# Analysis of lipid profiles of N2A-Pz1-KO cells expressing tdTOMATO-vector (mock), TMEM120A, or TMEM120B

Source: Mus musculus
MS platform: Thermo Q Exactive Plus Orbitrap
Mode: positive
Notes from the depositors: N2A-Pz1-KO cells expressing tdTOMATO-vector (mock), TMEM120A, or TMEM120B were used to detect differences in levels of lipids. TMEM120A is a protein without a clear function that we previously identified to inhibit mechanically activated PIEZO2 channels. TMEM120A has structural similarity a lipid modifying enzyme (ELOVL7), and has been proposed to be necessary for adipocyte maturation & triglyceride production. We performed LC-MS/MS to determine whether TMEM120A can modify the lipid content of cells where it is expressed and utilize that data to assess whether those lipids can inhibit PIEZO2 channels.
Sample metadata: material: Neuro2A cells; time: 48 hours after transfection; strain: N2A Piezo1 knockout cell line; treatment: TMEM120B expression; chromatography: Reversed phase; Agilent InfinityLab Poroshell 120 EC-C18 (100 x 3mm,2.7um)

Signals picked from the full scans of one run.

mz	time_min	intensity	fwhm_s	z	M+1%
435.3076	11.83	2.5e5	11	-	-
321.2952	11.84	2.6e5	11	-	-
549.4550	11.84	8.3e4	11	-	-
399.4302	11.85	2.6e5	13	1	32
385.4147	11.85	1.3e5	11	-	-
329.3520	11.85	9.0e4	10	-	-
444.4040	11.86	5.7e5	12	1	27
373.3217	11.86	3.3e5	11	-	-
460.4264	11.86	2.3e5	11	-	-
366.3055	11.86	2.0e5	11	-	-
358.3425	11.86	1.2e5	10	-	-
300.3168	11.86	9.6e4	11	-	-
468.4405	11.87	7.1e5	12	1	30
334.3073	11.87	2.5e5	10	1	21
323.2576	11.87	1.6e5	10	-	-
552.4828	11.87	1.4e5	12	1	47
618.4122	11.87	1.1e5	12	1	35
343.3678	11.88	4.3e5	10	1	24
357.3834	11.88	1.7e5	12	-	-
669.8977	11.90	3.2e5	6	2	73
686.9000	11.90	8.8e4	9	2	68
711.8755	11.91	3.6e5	7	2	66
363.3339	11.91	9.0e4	10	-	-
700.8845	11.92	6.5e5	7	2	77
670.9008	11.92	9.2e4	6	-	-
384.3465	11.92	8.8e4	11	-	-
442.4725	11.93	3.8e5	11	1	32
701.8876	11.93	2.3e5	7	-	-
602.4149	11.93	1.7e5	11	1	39
353.2419	11.93	1.1e5	10	-	-
428.4569	11.94	5.1e5	11	1	30
784.5087	11.94	3.9e5	9	1	46
391.3174	11.94	8.3e4	9	-	-
381.3356	11.97	1.4e5	13	-	-
574.4671	11.98	1.9e5	15	1	37
399.3250	11.98	9.5e4	21	-	-
579.4223	11.98	8.4e4	13	-	-
861.3845	11.98	6.1e5	24	1	40
650.4746	11.98	4.2e5	12	-	-
351.3253	11.98	2.1e5	11	-	-
369.3355	11.98	1.8e5	14	-	-
508.4566	11.98	1.3e5	10	1	27
462.4145	11.98	1.2e5	20	1	32
579.3485	11.98	9.2e4	10	-	-
588.3541	11.99	7.6e5	11	2	64
434.3834	11.99	6.0e5	11	1	31
599.3451	11.99	1.9e5	11	2	57
700.5711	11.99	1.5e5	11	1	50
578.8678	11.99	1.4e5	6	-	-
876.4036	11.99	1.3e5	25	-	-
439.3387	12.00	4.1e5	12	1	25
1175.7011	12.00	2.9e5	11	1	77
1195.2191	12.00	1.1e5	10	-	-
324.3256	12.00	8.5e4	12	-	-
383.2914	12.01	2.9e5	10	-	-
388.3204	12.01	2.1e5	10	-	-
503.3699	12.01	1.2e5	11	1	35
862.6237	12.02	6.0e5	11	1	56
628.4304	12.02	2.5e5	15	1	43
411.3245	12.02	2.0e5	10	1	29
651.4780	12.02	1.9e5	11	1	25
376.3203	12.02	1.6e5	11	-	-
387.3616	12.02	1.3e5	17	1	29
847.3687	12.02	9.1e4	31	-	-
875.4002	12.03	3.5e5	24	-	-
388.3585	12.03	3.3e5	16	1	29
343.2627	12.03	2.7e5	9	1	23
477.3932	12.03	1.5e5	12	-	-
792.5740	12.03	1.3e5	17	1	59
406.3692	12.03	1.2e5	10	-	-
366.2478	12.03	1.1e5	12	-	-
353.2807	12.03	9.3e4	11	-	-
376.3778	12.04	2.6e5	9	1	26
479.3149	12.04	9.2e4	13	-	-
802.5947	12.04	8.8e4	27	-	-
538.3862	12.04	2.5e5	10	-	-
449.3209	12.04	9.4e4	10	-	-
348.3254	12.05	6.1e5	10	1	24
365.2445	12.05	4.0e5	11	-	-
347.3425	12.05	3.4e5	11	1	13
525.5347	12.05	2.5e5	13	1	34
750.5635	12.05	1.5e5	17	1	57
552.1960	12.05	1.4e5	11	1	32
405.3677	12.05	1.4e5	10	-	-
370.3672	12.05	1.1e5	25	-	-
411.3826	12.06	1.9e5	13	-	-
673.5268	12.06	1.7e5	15	-	-
692.4123	12.06	1.3e5	12	2	56
327.3252	12.07	1.9e5	12	1	30
384.2949	12.08	1.0e5	16	-	-
580.5291	12.09	4.7e5	8	-	-
738.5632	12.09	1.8e5	17	-	-
691.9108	12.09	1.7e5	8	-	-
383.3301	12.10	3.3e5	15	-	-
776.5788	12.10	5.8e5	16	-	-
405.2992	12.10	1.8e5	21	-	-
386.3621	12.10	1.3e5	14	-	-
495.5686	12.10	1.1e5	11	-	-
720.4798	12.10	9.0e4	14	-	-
566.5135	12.10	8.3e4	9	-	-
